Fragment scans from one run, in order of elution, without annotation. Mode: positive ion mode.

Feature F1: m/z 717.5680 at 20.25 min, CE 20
40.954=1.58 | 59.048=5.08 | 67.052=10.68 | 81.110=1.58 | 173.137=4.55 | 184.067=1.93 | 187.167=1.58 | 189.016=1.58 | 201.160=6.30 | 215.059=11.38 | 218.960=1.58 | 221.114=7.35 | 229.191=6.48 | 229.808=1.58 | 251.117=9.81 | 280.802=1.58 | 319.222=7.18 | 328.192=5.95 | 333.098=5.78 | 347.174=6.83 | 349.193=26.10 | 349.229=40.62 | 351.210=28.91 | 351.242=5.08 | 351.421=1.58 | 352.218=4.55 | 354.155=6.13 | 364.085=5.26 | 376.046=1.58 | 605.444=3.68 | 627.429=4.03 | 659.512=5.78 | 691.774=9.99 | 702.564=7.88 | 715.524=5.60 | 717.566=100.00

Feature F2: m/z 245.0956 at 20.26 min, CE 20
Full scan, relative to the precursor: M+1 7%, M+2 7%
42.070=12.86 | 61.038=34.30 | 68.920=12.86 | 76.056=25.71 | 76.101=32.85 | 130.906=12.86 | 134.821=12.86 | 173.194=14.28 | 198.077=12.86 | 228.081=12.86 | 245.095=100.00

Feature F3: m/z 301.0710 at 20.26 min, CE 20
117.124=16.66 | 119.082=100.00 | 155.173=16.66 | 175.071=74.05 | 183.623=16.66 | 185.947=16.66 | 217.045=57.40 | 230.247=90.75

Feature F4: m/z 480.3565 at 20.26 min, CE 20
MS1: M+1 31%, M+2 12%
81.980=12.05 | 100.956=10.85 | 134.095=40.99 | 164.917=100.00 | 197.080=10.85 | 265.041=43.40 | 265.179=21.70 | 278.004=10.85 | 283.173=50.61 | 284.280=14.47 | 304.339=10.85 | 327.062=10.85 | 343.124=42.18 | 345.881=10.85 | 409.130=10.85 | 480.356=50.61

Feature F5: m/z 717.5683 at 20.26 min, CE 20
70.086=3.09 | 88.044=3.09 | 98.945=3.09 | 110.945=3.09 | 148.055=3.09 | 153.159=3.09 | 161.128=12.03 | 184.068=13.75 | 189.942=3.09 | 232.161=11.68 | 248.141=18.21 | 249.117=14.78 | 264.263=14.43 | 316.691=3.09 | 319.354=3.09 | 333.199=17.19 | 349.147=3.44 | 349.191=34.38 | 349.228=87.99 | 350.194=8.94 | 350.236=24.40 | 351.211=61.18 | 369.347=9.28 | 462.405=13.06 | 466.340=12.72 | 469.032=3.09 | 471.482=3.09 | 478.353=3.09 | 515.835=3.09 | 523.632=3.09 | 563.438=7.90 | 701.546=8.94 | 715.504=8.25 | 715.548=22.68 | 715.574=12.03 | 717.565=100.00

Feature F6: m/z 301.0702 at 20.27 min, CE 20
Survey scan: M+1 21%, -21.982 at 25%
55.054=58.83 | 73.026=78.84 | 74.065=10.59 | 83.894=10.59 | 85.030=28.23 | 85.996=92.99 | 180.839=10.59 | 224.131=47.09 | 232.973=10.59 | 247.307=10.59 | 250.108=10.59 | 256.258=48.23 | 259.117=10.59 | 301.066=100.00

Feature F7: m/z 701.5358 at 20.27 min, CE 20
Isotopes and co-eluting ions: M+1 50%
61.038=0.79 | 67.063=1.08 | 81.067=1.54 | 107.084=1.17 | 109.100=0.84 | 133.098=1.10 | 135.113=0.98 | 147.114=2.60 | 161.128=0.87 | 162.133=1.01 | 189.161=1.33 | 196.096=1.12 | 207.205=0.77 | 215.175=0.82 | 219.208=1.01 | 221.111=1.15 | 251.120=1.64 | 268.993=0.96 | 317.203=2.04 | 331.178=0.96 | 333.159=1.26 | 333.198=75.63 | 334.202=12.47 | 335.214=50.15 | 335.664=0.82 | 336.216=7.14 | 369.342=1.26 | 369.363=0.79 | 370.347=0.94 | 409.288=0.79 | 503.364=1.01 | 570.497=0.94 | 618.138=1.10 | 701.536=100.00

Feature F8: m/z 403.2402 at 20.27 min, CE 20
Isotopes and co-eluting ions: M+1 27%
43.053=5.64 | 48.953=1.34 | 99.998=1.34 | 112.047=1.34 | 138.137=1.34 | 161.162=1.34 | 162.013=1.34 | 171.169=1.34 | 173.902=1.34 | 176.967=1.34 | 198.214=1.34 | 209.191=1.34 | 219.933=1.34 | 243.079=7.12 | 253.090=1.34 | 283.258=10.39 | 299.228=1.34 | 316.685=1.34 | 317.811=1.34 | 386.789=1.34 | 393.033=1.34 | 403.239=100.00

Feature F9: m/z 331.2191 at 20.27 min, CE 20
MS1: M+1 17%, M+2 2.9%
47.002=6.67 | 53.026=6.67 | 59.053=6.67 | 85.029=21.48 | 127.975=6.67 | 163.151=6.67 | 202.803=6.67 | 212.024=6.67 | 218.221=6.67 | 240.265=60.74 | 331.221=100.00

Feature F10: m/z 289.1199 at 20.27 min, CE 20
46.057=6.52 | 57.993=6.52 | 75.064=6.52 | 84.909=6.52 | 90.049=6.52 | 105.129=6.52 | 120.974=6.52 | 134.179=6.52 | 136.987=6.52 | 152.164=6.52 | 183.118=6.52 | 197.931=6.52 | 207.218=6.52 | 220.026=6.52 | 263.323=6.52 | 289.120=100.00

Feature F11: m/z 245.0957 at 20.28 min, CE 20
43.054=100.00 | 85.999=52.25 | 87.102=13.43 | 108.980=13.43 | 111.021=13.43 | 192.236=13.43 | 192.980=13.43 | 240.942=13.43 | 245.094=16.42

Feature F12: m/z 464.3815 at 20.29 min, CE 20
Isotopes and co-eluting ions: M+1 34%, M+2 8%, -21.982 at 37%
113.019=1.32 | 263.122=0.85 | 337.155=0.72 | 464.382=100.00

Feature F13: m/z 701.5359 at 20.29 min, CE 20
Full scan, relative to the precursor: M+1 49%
107.083=0.64 | 109.099=1.39 | 119.082=0.61 | 147.114=1.32 | 149.127=0.92 | 159.115=0.90 | 161.131=1.84 | 162.135=0.76 | 187.145=1.18 | 195.093=0.92 | 203.176=1.21 | 215.177=1.18 | 222.227=0.99 | 235.128=0.73 | 258.275=0.69 | 273.253=0.75 | 274.253=0.76 | 289.274=0.85 | 317.206=1.54 | 331.183=1.13 | 332.183=0.66 | 333.198=55.47 | 334.202=13.50 | 335.214=37.99 | 336.217=7.04 | 370.341=0.69 | 406.306=0.71 | 583.385=0.73 | 618.329=0.61 | 659.534=0.90 | 685.529=0.81 | 699.504=1.09 | 699.576=0.62 | 701.537=100.00

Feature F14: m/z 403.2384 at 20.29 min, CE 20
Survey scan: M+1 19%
60.088=5.58 | 62.980=8.63 | 73.935=1.52 | 101.016=1.52 | 124.069=1.52 | 188.011=1.52 | 209.182=1.52 | 218.760=1.52 | 221.072=1.52 | 259.106=1.52 | 262.874=1.52 | 263.298=1.52 | 270.327=1.52 | 303.120=1.52 | 307.727=1.52 | 317.228=1.52 | 358.296=3.21 | 360.313=4.74 | 363.000=1.52 | 403.239=100.00

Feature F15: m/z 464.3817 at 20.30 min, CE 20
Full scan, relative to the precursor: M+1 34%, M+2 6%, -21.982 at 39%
46.066=1.41 | 199.092=0.97 | 264.110=0.84 | 270.978=0.99 | 288.096=0.55 | 337.163=0.64 | 340.950=0.77 | 419.231=0.71 | 464.382=100.00

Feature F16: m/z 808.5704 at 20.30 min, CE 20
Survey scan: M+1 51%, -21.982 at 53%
60.063=15.62 | 143.140=18.05 | 146.980=72.22 | 147.906=9.03 | 147.982=10.07 | 159.113=14.59 | 163.147=11.11 | 184.069=31.93 | 237.113=8.33 | 268.268=10.77 | 335.213=18.05 | 465.228=7.64 | 485.268=12.15 | 502.324=9.03 | 560.471=9.03 | 577.504=13.54 | 591.373=11.80 | 601.506=12.15 | 603.542=8.33 | 623.493=17.71 | 625.510=35.06 | 626.520=10.42 | 628.532=13.54 | 653.533=9.03 | 688.578=11.11 | 703.551=11.80 | 728.498=9.03 | 743.892=9.03 | 749.493=9.72 | 750.587=10.07 | 782.555=20.14 | 805.780=8.33 | 806.391=12.84 | 806.555=32.64 | 806.606=10.07 | 808.565=100.00

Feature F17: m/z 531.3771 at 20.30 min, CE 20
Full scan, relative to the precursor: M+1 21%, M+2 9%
60.044=38.23 | 81.997=2.00 | 111.039=12.00 | 136.828=2.00 | 143.881=2.00 | 191.875=2.00 | 201.199=2.00 | 202.052=2.00 | 222.851=2.00 | 285.257=2.00 | 293.820=2.00 | 315.176=6.22 | 320.793=2.00 | 344.313=2.00 | 357.220=4.00 | 367.801=2.00 | 396.080=9.11 | 420.307=5.78 | 432.359=4.00 | 437.351=2.00 | 441.314=6.89 | 446.049=7.33 | 450.463=4.89 | 464.384=7.11 | 487.569=2.00 | 497.580=2.00 | 499.520=4.67 | 529.385=6.67 | 531.376=100.00

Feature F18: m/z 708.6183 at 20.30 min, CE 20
46.065=100.00 | 147.117=6.45 | 233.225=9.12 | 259.235=7.86 | 277.215=8.33 | 287.270=4.87 | 295.222=13.83 | 327.073=5.35 | 328.077=6.60 | 337.256=5.50 | 341.205=10.85 | 342.196=6.76 | 369.344=48.73 | 370.344=8.65 | 372.835=5.19 | 439.196=10.06 | 453.257=9.75 | 464.381=4.72 | 465.345=6.45 | 473.379=4.56 | 482.307=6.92 | 495.257=23.11 | 495.300=5.66 | 496.266=8.96 | 499.397=5.03 | 551.320=10.38 | 552.323=5.82 | 608.389=8.02 | 644.588=5.66 | 649.472=5.03 | 663.439=17.61 | 663.560=6.13 | 664.453=9.75 | 665.463=7.55 | 706.566=6.76 | 708.617=10.53

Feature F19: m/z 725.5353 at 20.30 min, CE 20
40.960=6.65 | 45.032=10.57 | 46.065=100.00 | 59.059=15.10 | 69.069=16.31 | 110.102=17.22 | 146.980=12.08 | 158.958=15.10 | 164.918=18.43 | 243.205=10.88 | 244.065=9.97 | 282.273=14.20 | 299.271=10.57 | 342.205=7.86 | 357.198=7.86 | 358.212=12.38 | 359.215=52.25 | 369.341=16.61 | 383.233=13.29 | 401.126=7.25 | 419.386=7.25 | 496.264=13.60 | 521.275=12.99 | 549.331=9.06 | 610.844=8.46 | 619.517=8.15 | 663.442=10.88 | 664.446=42.90 | 664.549=9.67 | 685.427=63.43 | 685.542=8.15 | 686.430=19.64 | 723.534=11.48 | 723.597=14.20 | 725.534=54.39

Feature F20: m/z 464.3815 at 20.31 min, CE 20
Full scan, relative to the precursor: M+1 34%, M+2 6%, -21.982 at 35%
112.048=1.06 | 186.085=0.58 | 215.093=0.58 | 224.026=0.65 | 244.864=0.69 | 329.236=1.01 | 337.153=0.62 | 417.206=0.90 | 434.040=0.80 | 464.382=100.00

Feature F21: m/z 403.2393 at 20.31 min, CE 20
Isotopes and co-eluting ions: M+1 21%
43.054=6.66 | 84.043=1.20 | 95.915=1.20 | 113.856=1.20 | 119.968=1.20 | 131.891=2.53 | 134.821=1.20 | 224.977=1.20 | 250.029=1.20 | 277.100=5.19 | 283.262=5.19 | 320.833=1.20 | 343.336=1.20 | 350.361=1.20 | 386.356=1.20 | 403.239=100.00

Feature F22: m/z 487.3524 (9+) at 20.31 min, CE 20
41.038=8.70 | 46.064=35.21 | 47.068=9.73 | 49.157=5.80 | 60.072=11.60 | 75.023=11.80 | 134.141=4.14 | 138.124=8.28 | 158.133=38.09 | 160.136=10.14 | 166.087=9.52 | 180.174=6.83 | 226.945=7.24 | 266.111=5.59 | 311.122=6.00 | 368.386=4.56 | 424.198=7.04 | 424.391=67.92 | 425.390=48.02 | 425.415=7.66 | 426.458=9.94 | 427.370=7.04 | 427.399=6.62 | 442.400=34.79 | 443.396=14.07 | 443.429=6.83 | 444.389=11.18 | 447.334=5.38 | 487.353=100.00 | 489.268=7.24 | 489.291=8.70 | 489.365=7.45 | 489.421=11.18 | 603.211=1.86 | 616.438=1.86 | 1294.687=2.07

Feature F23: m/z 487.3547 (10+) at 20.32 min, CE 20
41.038=8.48 | 46.064=42.60 | 55.054=10.44 | 75.026=9.78 | 94.072=9.78 | 95.085=10.22 | 138.126=8.04 | 142.107=9.56 | 152.141=5.65 | 158.132=9.78 | 176.143=6.52 | 194.189=5.00 | 216.919=8.91 | 266.279=6.30 | 408.355=6.52 | 424.391=73.49 | 425.393=33.03 | 426.393=7.82 | 442.399=46.31 | 443.401=28.27 | 443.620=3.91 | 445.137=2.39 | 445.225=7.39 | 487.352=100.00 | 489.337=8.26 | 489.421=5.00 | 646.964=1.96 | 653.886=1.96 | 727.328=2.17 | 751.845=1.96 | 817.043=1.96 | 821.524=1.96 | 850.883=1.96 | 986.218=1.96 | 994.379=1.96 | 1008.794=1.96

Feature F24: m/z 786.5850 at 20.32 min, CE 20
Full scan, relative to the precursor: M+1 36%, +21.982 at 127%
64.952=1.44 | 90.931=1.44 | 99.124=1.44 | 102.091=1.44 | 119.958=1.44 | 125.879=1.44 | 133.098=7.67 | 137.062=1.44 | 146.977=5.11 | 163.167=1.44 | 184.070=100.00 | 185.068=4.63 | 198.943=1.44 | 206.156=1.44 | 217.780=1.44 | 237.178=3.35 | 282.347=1.44 | 355.274=5.75 | 387.897=5.11 | 531.397=10.71 | 582.440=4.79 | 601.508=11.50 | 625.524=2.87 | 668.317=1.60 | 692.576=4.15 | 717.504=2.24 | 725.490=14.86 | 727.545=4.63 | 731.486=2.56 | 734.633=3.20 | 742.632=3.99 | 743.549=3.35 | 784.522=5.59 | 784.560=18.21 | 784.619=6.39 | 786.588=53.86

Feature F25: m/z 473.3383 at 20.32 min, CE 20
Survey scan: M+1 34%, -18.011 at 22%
41.065=4.48 | 63.009=4.48 | 63.042=23.39 | 116.051=33.33 | 122.126=4.48 | 136.048=24.38 | 193.100=4.48 | 206.093=23.39 | 234.102=4.48 | 237.260=4.48 | 269.021=4.48 | 285.119=4.48 | 355.268=4.48 | 386.777=4.48 | 397.149=5.97 | 423.276=4.48 | 431.151=4.48 | 469.485=4.48 | 473.335=100.00

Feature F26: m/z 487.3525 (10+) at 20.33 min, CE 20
46.065=90.92 | 46.995=13.96 | 57.068=9.75 | 61.039=10.20 | 75.024=9.75 | 86.093=8.65 | 158.135=15.08 | 165.088=9.09 | 176.140=12.63 | 178.111=10.42 | 181.010=11.98 | 214.155=7.98 | 266.280=11.53 | 305.146=3.77 | 340.302=7.32 | 424.393=58.30 | 425.396=17.96 | 426.381=20.40 | 441.316=3.99 | 442.399=49.00 | 442.421=8.42 | 442.869=2.44 | 443.409=10.86 | 444.400=7.10 | 445.006=2.44 | 446.554=3.77 | 485.122=2.00 | 487.355=100.00 | 640.456=2.00 | 649.117=2.00 | 696.386=2.00 | 741.267=2.00 | 767.108=2.00 | 851.516=2.00 | 915.052=2.00 | 961.352=2.00

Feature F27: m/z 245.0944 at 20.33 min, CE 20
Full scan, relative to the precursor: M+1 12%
44.050=100.00 | 57.084=75.88 | 148.108=55.18 | 194.188=56.88 | 200.137=15.52 | 234.025=15.52 | 245.093=70.70

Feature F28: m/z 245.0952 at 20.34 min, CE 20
72.085=100.00 | 108.993=15.52 | 110.104=15.52 | 139.018=15.52 | 172.088=67.24 | 200.224=15.52 | 202.056=15.52 | 208.978=15.52 | 245.095=58.64

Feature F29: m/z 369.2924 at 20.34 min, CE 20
40.912=5.73 | 55.053=31.84 | 57.981=5.73 | 74.876=6.37 | 81.951=5.73 | 134.077=5.73 | 147.114=17.83 | 152.910=5.73 | 161.132=26.76 | 175.186=5.73 | 179.178=22.92 | 185.986=5.73 | 186.166=5.73 | 193.984=5.73 | 195.251=5.73 | 196.800=5.73 | 215.178=19.75 | 221.214=25.49 | 240.767=5.73 | 252.136=5.73 | 253.255=5.73 | 287.264=12.74 | 324.319=28.66 | 327.230=20.39 | 328.228=5.73 | 339.243=23.57 | 369.291=100.00

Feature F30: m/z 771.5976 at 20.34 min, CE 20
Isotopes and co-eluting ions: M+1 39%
41.926=2.89 | 94.937=2.89 | 155.103=26.68 | 182.905=4.50 | 184.073=8.36 | 247.236=20.90 | 265.957=11.90 | 306.746=3.22 | 317.203=12.22 | 321.233=9.64 | 335.216=21.86 | 405.222=6.11 | 468.369=11.90 | 469.141=9.64 | 489.346=28.30 | 490.353=14.15 | 493.386=6.75 | 494.377=18.65 | 515.360=16.39 | 576.503=8.04 | 577.521=15.76 | 600.504=9.33 | 616.466=6.75 | 664.562=5.47 | 687.557=6.11 | 701.530=15.11 | 701.602=8.36 | 702.543=12.54 | 703.550=31.84 | 704.560=11.58 | 758.550=3.54 | 769.474=9.64 | 769.537=13.50 | 769.578=27.32 | 769.688=11.58 | 771.598=100.00

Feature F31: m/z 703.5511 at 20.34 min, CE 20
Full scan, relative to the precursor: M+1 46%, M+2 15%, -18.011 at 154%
109.098=1.24 | 121.098=1.19 | 125.150=0.81 | 133.100=0.62 | 147.118=0.96 | 149.091=0.60 | 149.129=2.47 | 151.154=1.19 | 159.113=1.24 | 161.138=0.60 | 165.162=1.34 | 192.179=1.09 | 195.098=1.92 | 203.172=0.64 | 216.180=1.34 | 221.219=0.70 | 225.157=0.68 | 234.121=0.85 | 315.185=0.68 | 317.195=1.11 | 318.205=1.22 | 333.198=44.14 | 333.233=0.75 | 333.377=0.92 | 334.202=11.91 | 334.253=0.70 | 335.214=50.00 | 335.250=1.07 | 335.302=0.87 | 336.218=17.69 | 337.219=2.32 | 339.170=1.02 | 693.411=1.15 | 700.206=0.83 | 701.536=51.27 | 703.551=100.00

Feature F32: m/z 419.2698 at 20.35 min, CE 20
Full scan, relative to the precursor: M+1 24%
312.132=1.33 | 334.178=1.23 | 347.177=1.33 | 407.034=1.48 | 419.269=100.00

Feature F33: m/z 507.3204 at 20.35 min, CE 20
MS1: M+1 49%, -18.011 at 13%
40.040=2.98 | 43.950=2.98 | 123.017=2.98 | 165.036=2.98 | 231.261=3.31 | 254.718=2.98 | 260.802=2.98 | 261.063=2.98 | 308.160=2.98 | 330.893=2.98 | 346.304=14.23 | 370.120=2.98 | 371.149=12.59 | 375.388=2.98 | 381.179=7.95 | 383.270=8.61 | 384.006=2.98 | 403.374=2.98 | 446.779=2.98 | 452.859=2.98 | 455.066=2.98 | 507.323=100.00

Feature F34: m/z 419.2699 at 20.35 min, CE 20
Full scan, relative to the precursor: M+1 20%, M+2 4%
53.000=1.13 | 112.050=1.92 | 116.051=3.84 | 127.033=2.13 | 216.987=1.38 | 311.119=1.13 | 333.159=1.58 | 348.249=1.21 | 419.271=100.00

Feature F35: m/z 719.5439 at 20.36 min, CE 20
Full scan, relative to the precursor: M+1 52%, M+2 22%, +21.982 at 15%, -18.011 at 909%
48.995=3.14 | 54.932=3.14 | 59.063=17.42 | 60.079=15.33 | 87.952=3.14 | 109.097=15.33 | 158.040=3.14 | 168.935=3.14 | 193.193=7.32 | 215.176=15.67 | 221.111=13.94 | 225.107=14.64 | 307.142=3.14 | 330.985=3.14 | 349.191=36.60 | 349.230=31.71 | 350.199=28.22 | 350.236=16.72 | 351.206=83.64 | 352.211=33.79 | 353.223=12.89 | 353.241=27.17 | 354.217=8.36 | 435.223=8.01 | 439.236=11.85 | 450.286=17.08 | 507.397=6.27 | 540.374=4.53 | 555.312=10.46 | 631.463=10.80 | 632.482=10.11 | 717.510=57.47 | 717.530=41.82 | 717.564=86.08 | 717.619=9.75 | 719.544=100.00

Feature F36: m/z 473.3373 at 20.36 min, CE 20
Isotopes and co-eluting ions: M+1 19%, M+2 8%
74.096=8.01 | 92.946=3.80 | 118.044=14.77 | 143.029=12.66 | 164.919=13.93 | 172.112=13.50 | 176.917=3.80 | 178.211=3.80 | 191.127=3.80 | 208.088=3.80 | 229.080=15.61 | 230.165=3.80 | 249.845=3.80 | 263.053=3.80 | 269.024=15.19 | 270.970=21.94 | 298.239=3.80 | 304.899=3.80 | 358.192=13.50 | 366.091=3.80 | 371.985=3.80 | 379.982=3.80 | 382.215=3.80 | 383.255=3.80 | 395.358=19.41 | 413.260=11.40 | 422.242=3.80 | 426.396=29.13 | 444.317=3.80 | 461.273=3.80 | 473.337=100.00

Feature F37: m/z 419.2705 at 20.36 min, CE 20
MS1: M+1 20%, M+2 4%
85.996=1.44 | 149.019=1.79 | 173.120=2.09 | 419.269=100.00

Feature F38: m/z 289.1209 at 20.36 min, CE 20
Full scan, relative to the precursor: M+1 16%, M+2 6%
73.011=6.71 | 79.908=6.71 | 85.027=36.57 | 110.115=6.71 | 120.080=23.88 | 123.083=6.71 | 125.879=6.71 | 130.023=6.71 | 133.082=34.33 | 150.078=6.71 | 162.023=6.71 | 195.993=22.39 | 200.947=6.71 | 206.080=6.71 | 209.981=6.71 | 281.727=6.71 | 282.778=6.71 | 289.120=100.00

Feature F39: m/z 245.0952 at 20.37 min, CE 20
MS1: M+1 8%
58.064=75.00 | 84.955=20.45 | 85.997=100.00 | 94.005=20.45 | 215.130=20.45 | 238.121=20.45 | 245.093=79.55

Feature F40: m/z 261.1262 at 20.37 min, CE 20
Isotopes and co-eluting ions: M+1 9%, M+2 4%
61.902=1.34 | 62.062=1.34 | 86.990=2.53 | 93.066=1.34 | 100.036=1.34 | 110.138=1.34 | 131.071=1.34 | 134.998=7.28 | 147.998=1.34 | 198.121=7.58 | 199.917=1.34 | 224.203=1.34 | 226.219=1.34 | 252.076=1.34 | 261.127=100.00

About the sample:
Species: Homo sapiens
Mass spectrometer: Bruker TIMS tof MS
Study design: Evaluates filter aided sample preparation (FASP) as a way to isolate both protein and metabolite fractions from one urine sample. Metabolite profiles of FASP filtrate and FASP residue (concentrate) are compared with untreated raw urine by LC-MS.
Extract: untreated raw urine
Material: urine
Sample: sample source: Urine; factor: Metabolite peak Area; chromatography: Reversed phase; Bruker Intensity Solo 1.8 C18-2 (2.1 × 100 mm 1.8 μm 90 Å)
Data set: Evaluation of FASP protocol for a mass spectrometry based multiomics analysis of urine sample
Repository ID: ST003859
